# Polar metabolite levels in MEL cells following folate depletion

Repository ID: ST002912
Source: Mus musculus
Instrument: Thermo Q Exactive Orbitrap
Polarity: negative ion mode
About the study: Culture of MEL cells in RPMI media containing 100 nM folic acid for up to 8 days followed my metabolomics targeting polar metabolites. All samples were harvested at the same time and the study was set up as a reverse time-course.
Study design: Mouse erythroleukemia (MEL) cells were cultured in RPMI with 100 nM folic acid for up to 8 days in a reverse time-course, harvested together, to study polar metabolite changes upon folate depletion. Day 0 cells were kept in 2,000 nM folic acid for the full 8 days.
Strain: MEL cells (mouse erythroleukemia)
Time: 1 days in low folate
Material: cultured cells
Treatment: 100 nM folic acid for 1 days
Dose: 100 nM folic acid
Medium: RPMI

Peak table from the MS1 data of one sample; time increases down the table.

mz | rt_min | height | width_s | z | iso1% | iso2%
471.027 | 10.40 | 1.2e5 | 30 | - | - | -
190.973 | 10.40 | 1.1e5 | 11 | - | - | -
289.021 | 10.40 | 9.8e4 | 21 | - | - | -
114.937 | 10.40 | 8.3e4 | 23 | - | - | -
265.148 | 10.40 | 8.0e4 | 11 | - | - | -
154.088 | 10.40 | 6.4e4 | 9 | - | - | -
91.022 | 10.40 | 6.2e4 | 18 | - | - | -
157.051 | 10.40 | 5.8e4 | 11 | - | - | -
131.072 | 10.40 | 5.4e4 | 32 | - | - | -
171.103 | 10.40 | 4.9e4 | 9 | - | - | -
326.189 | 10.40 | 3.3e4 | 9 | - | - | -
369.058 | 10.44 | 5.3e5 | 57 | - | - | -
130.088 | 10.44 | 2.6e5 | 321 | - | - | -
382.552 | 10.44 | 2.1e5 | 14 | - | - | -
83.014 | 10.44 | 2.0e5 | 23 | - | - | -
432.560 | 10.44 | 1.2e5 | 16 | - | - | -
367.029 | 10.44 | 1.2e5 | 16 | - | - | -
260.089 | 10.44 | 1.0e5 | 23 | - | - | -
171.042 | 10.44 | 9.9e4 | 16 | - | - | -
143.072 | 10.44 | 8.8e4 | 32 | - | - | -
88.012 | 10.44 | 8.6e4 | 28 | - | - | -
203.068 | 10.44 | 8.6e4 | 28 | - | - | -
115.077 | 10.44 | 7.9e4 | 44 | - | - | -
154.999 | 10.44 | 7.8e4 | 32 | - | - | -
112.999 | 10.44 | 7.5e4 | 35 | - | - | -
154.948 | 10.44 | 6.1e4 | 35 | - | - | -
120.973 | 10.44 | 5.9e4 | 25 | - | - | -
188.020 | 10.44 | 5.1e4 | 9 | - | - | -
212.003 | 10.44 | 4.5e4 | 16 | - | - | -
245.034 | 10.44 | 2.8e4 | 9 | - | - | -
166.055 | 10.48 | 2.9e5 | 335 | - | - | -
135.971 | 10.48 | 2.5e5 | 64 | - | - | -
191.011 | 10.48 | 1.4e5 | 9 | - | - | -
131.024 | 10.48 | 1.1e5 | 25 | - | - | -
255.478 | 10.48 | 1.0e5 | 9 | - | - | -
363.099 | 10.48 | 8.5e4 | 14 | - | - | -
211.035 | 10.48 | 7.9e4 | 18 | - | - | -
409.009 | 10.48 | 7.6e4 | 25 | - | - | -
356.977 | 10.48 | 7.5e4 | 23 | - | - | -
156.067 | 10.48 | 7.0e4 | 25 | - | - | -
389.035 | 10.48 | 6.7e4 | 16 | - | - | -
134.865 | 10.48 | 6.5e4 | 30 | - | - | -
72.970 | 10.48 | 6.2e4 | 16 | - | - | -
137.036 | 10.48 | 6.1e4 | 23 | - | - | -
151.052 | 10.48 | 4.8e4 | 18 | - | - | -
489.995 | 10.52 | 1.7e5 | 14 | - | - | -
511.964 | 10.52 | 1.5e5 | 13 | 1 | 32 | -
158.083 | 10.52 | 9.9e4 | 144 | - | - | -
295.071 | 10.52 | 9.2e4 | 16 | - | - | -
491.095 | 10.52 | 6.7e4 | 11 | - | - | -
112.041 | 10.52 | 6.4e4 | 44 | - | - | -
113.036 | 10.52 | 5.5e4 | 21 | - | - | -
190.949 | 10.52 | 3.7e4 | 18 | - | - | -
91.745 | 10.52 | 3.0e4 | 9 | - | - | -
91.040 | 10.52 | 2.7e4 | 14 | - | - | -
229.083 | 10.56 | 2.1e5 | 16 | - | - | -
83.014 | 10.56 | 2.1e5 | 18 | - | - | -
311.170 | 10.56 | 1.8e5 | 265 | - | - | -
281.249 | 10.56 | 1.4e5 | 130 | - | - | -
198.955 | 10.56 | 1.2e5 | 44 | - | - | -
173.017 | 10.56 | 1.1e5 | 12 | - | - | -
132.868 | 10.56 | 9.6e4 | 34 | - | - | -
241.013 | 10.56 | 8.1e4 | 14 | - | - | -
217.017 | 10.56 | 7.9e4 | 25 | - | - | -
166.023 | 10.56 | 7.8e4 | 41 | - | - | -
156.944 | 10.56 | 7.6e4 | 28 | - | - | -
101.061 | 10.56 | 7.3e4 | 55 | - | - | -
166.044 | 10.56 | 6.2e4 | 16 | - | - | -
327.034 | 10.56 | 6.0e4 | 18 | - | - | -
109.041 | 10.56 | 5.6e4 | 21 | - | - | -
246.978 | 10.56 | 5.4e4 | 14 | - | - | -
258.922 | 10.56 | 5.3e4 | 21 | - | - | -
192.973 | 10.56 | 5.1e4 | 16 | - | - | -
343.029 | 10.56 | 4.5e4 | 12 | - | - | -
231.028 | 10.56 | 4.4e4 | 9 | - | - | -
91.765 | 10.56 | 3.0e4 | 9 | - | - | -
152.981 | 10.60 | 4.1e5 | 23 | - | - | -
407.099 | 10.60 | 4.0e5 | 21 | - | - | -
321.047 | 10.60 | 3.4e5 | 16 | - | - | -
213.002 | 10.60 | 1.5e5 | 21 | - | - | -
130.999 | 10.60 | 1.3e5 | 30 | - | - | -
203.046 | 10.60 | 1.0e5 | 16 | - | - | -
232.925 | 10.60 | 9.2e4 | 25 | - | - | -
112.012 | 10.60 | 9.1e4 | 28 | - | - | -
249.027 | 10.60 | 8.8e4 | 14 | - | - | -
423.041 | 10.60 | 7.7e4 | 12 | - | - | -
335.027 | 10.60 | 7.4e4 | 14 | - | - | -
233.078 | 10.60 | 7.3e4 | 21 | - | - | -
173.958 | 10.60 | 6.2e4 | 14 | - | - | -
605.195 | 10.60 | 6.1e4 | 12 | - | - | -
90.028 | 10.60 | 6.0e4 | 37 | - | - | -
123.057 | 10.60 | 5.3e4 | 14 | - | - | -
137.025 | 10.60 | 5.2e4 | 28 | - | - | -
168.955 | 10.60 | 4.4e4 | 9 | - | - | -
513.961 | 10.60 | 3.6e4 | 16 | - | - | -
146.025 | 10.60 | 3.0e4 | 14 | - | - | -
504.089 | 10.60 | 2.3e4 | 7 | - | - | -
85.030 | 10.63 | 5.3e5 | 23 | - | - | -
294.994 | 10.63 | 2.5e5 | 32 | - | - | -
116.960 | 10.63 | 2.3e5 | 292 | - | - | -
